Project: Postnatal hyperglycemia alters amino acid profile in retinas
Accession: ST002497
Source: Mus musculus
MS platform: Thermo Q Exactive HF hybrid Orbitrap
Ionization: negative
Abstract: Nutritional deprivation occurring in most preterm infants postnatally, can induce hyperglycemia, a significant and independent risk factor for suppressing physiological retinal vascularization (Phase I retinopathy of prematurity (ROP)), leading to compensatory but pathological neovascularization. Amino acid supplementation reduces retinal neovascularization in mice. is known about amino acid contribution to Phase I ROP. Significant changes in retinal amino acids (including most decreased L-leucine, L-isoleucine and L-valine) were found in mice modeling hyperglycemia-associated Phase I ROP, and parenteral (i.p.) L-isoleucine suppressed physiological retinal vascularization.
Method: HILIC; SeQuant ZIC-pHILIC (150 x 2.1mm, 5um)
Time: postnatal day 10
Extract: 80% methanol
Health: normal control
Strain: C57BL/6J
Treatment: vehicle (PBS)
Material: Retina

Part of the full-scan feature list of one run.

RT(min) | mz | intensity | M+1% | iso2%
2.75 | 248.1443 | 2.8e4 | - | -
2.75 | 313.2381 | 1.5e4 | - | -
2.78 | 524.2785 | 9.2e4 | 29 | -
2.78 | 299.0261 | 5.5e4 | - | -
2.78 | 295.1218 | 4.5e4 | - | -
2.78 | 215.9698 | 3.8e4 | - | -
2.78 | 315.2538 | 3.7e4 | - | -
2.78 | 241.1441 | 3.5e4 | - | -
2.78 | 253.1441 | 3.1e4 | - | -
2.78 | 336.1273 | 2.2e4 | - | -
2.78 | 215.1646 | 1.9e4 | - | -
2.78 | 291.1236 | 1.7e4 | - | -
2.78 | 321.1704 | 1.6e4 | - | -
2.80 | 187.1331 | 3.0e4 | - | -
2.80 | 183.1381 | 2.3e4 | - | -
2.80 | 213.1489 | 2.3e4 | - | -
2.80 | 241.0384 | 2.1e4 | - | -
2.80 | 211.1333 | 1.7e4 | - | -
2.82 | 230.9963 | 1.5e5 | 8 | -
2.82 | 169.1224 | 6.2e4 | - | -
2.82 | 298.1450 | 2.2e4 | - | -
2.87 | 227.0708 | 5.4e4 | - | -
2.87 | 333.1974 | 2.9e4 | - | -
2.87 | 153.0910 | 2.2e4 | - | -
2.87 | 274.1239 | 2.1e4 | - | -
2.89 | 270.1166 | 9.0e4 | - | -
2.89 | 223.1809 | 7.4e4 | 14 | -
2.89 | 155.1067 | 5.9e4 | - | -
2.89 | 166.0395 | 5.1e4 | - | -
2.89 | 256.1008 | 4.0e4 | - | -
2.89 | 163.1118 | 3.7e4 | - | -
2.89 | 500.2786 | 3.4e4 | 33 | -
2.89 | 185.1109 | 3.3e4 | - | -
2.89 | 107.0153 | 2.6e4 | - | -
2.89 | 480.3095 | 2.4e4 | - | -
2.89 | 155.0134 | 2.2e4 | - | -
2.89 | 148.0249 | 1.9e4 | - | -
2.89 | 199.1331 | 1.8e4 | - | -
2.92 | 153.0179 | 2.4e4 | - | -
2.92 | 149.0084 | 2.3e4 | - | -
2.92 | 174.0237 | 2.0e4 | - | -
2.92 | 133.0115 | 1.9e4 | - | -
2.94 | 221.0813 | 6.6e4 | - | -
2.94 | 177.0911 | 5.4e4 | - | -
2.94 | 556.3257 | 2.6e4 | - | -
2.97 | 201.1124 | 5.7e4 | - | -
2.97 | 315.1746 | 2.9e4 | - | -
2.99 | 182.0085 | 1.1e5 | 7 | -
2.99 | 173.1173 | 6.2e4 | - | -
2.99 | 106.0592 | 6.1e4 | - | -
3.01 | 211.1445 | 4.0e4 | - | -
3.01 | 185.1174 | 4.0e4 | - | -
3.01 | 301.1572 | 3.7e4 | - | -
3.01 | 165.0547 | 2.7e4 | - | -
3.01 | 198.0699 | 2.7e4 | - | -
3.01 | 233.0759 | 2.6e4 | - | -
3.01 | 329.2331 | 2.0e4 | - | -
3.01 | 147.0301 | 2.0e4 | - | -
3.01 | 89.0417 | 1.7e4 | - | -
3.04 | 106.0205 | 5.3e4 | - | -
3.04 | 107.0155 | 1.9e4 | - | -
3.06 | 141.0910 | 4.7e4 | - | -
3.06 | 107.0555 | 1.9e4 | - | -
3.10 | 184.9670 | 4.2e4 | - | -
3.10 | 250.0362 | 1.8e4 | - | -
3.12 | 225.0070 | 7.9e4 | - | -
3.12 | 106.0197 | 5.3e4 | - | -
3.12 | 207.1019 | 3.3e4 | - | -
3.12 | 237.1127 | 1.5e4 | - | -
3.14 | 194.9877 | 8.6e4 | - | -
3.14 | 121.0283 | 3.5e4 | - | -
3.17 | 159.1016 | 7.0e4 | - | -
3.17 | 313.1190 | 3.5e4 | - | -
3.17 | 188.0741 | 2.3e4 | - | -
3.17 | 506.2365 | 1.8e4 | - | -
3.19 | 514.2845 | 2.6e4 | 36 | -
3.19 | 246.1131 | 1.6e4 | - | -
3.21 | 145.0859 | 9.5e4 | - | -
3.21 | 188.0377 | 4.1e4 | - | -
3.21 | 228.1598 | 3.1e4 | - | -
3.21 | 279.0330 | 2.8e4 | - | -
3.21 | 243.1709 | 1.6e4 | - | -
3.23 | 185.0268 | 4.8e4 | - | -
3.28 | 280.1219 | 8.9e4 | - | -
3.28 | 905.0715 | 7.2e4 | - | -
3.28 | 155.0701 | 4.9e4 | - | -
3.30 | 182.0451 | 1.3e5 | - | -
3.30 | 146.0236 | 1.3e5 | - | -
3.30 | 628.5137 | 1.1e5 | - | -
3.30 | 461.7697 | 9.6e4 | - | -
3.30 | 80.0106 | 9.3e4 | - | -
3.30 | 100.5635 | 7.4e4 | - | -
3.30 | 88.3855 | 5.8e4 | - | -
3.30 | 175.0269 | 5.3e4 | - | -
3.30 | 78.2935 | 4.9e4 | - | -
3.33 | 186.9995 | 9.1e4 | - | -
3.33 | 226.2673 | 9.0e4 | - | -
3.36 | 222.0257 | 1.5e5 | - | -
3.36 | 112.9003 | 1.3e5 | - | -
3.36 | 112.9576 | 9.6e4 | - | -
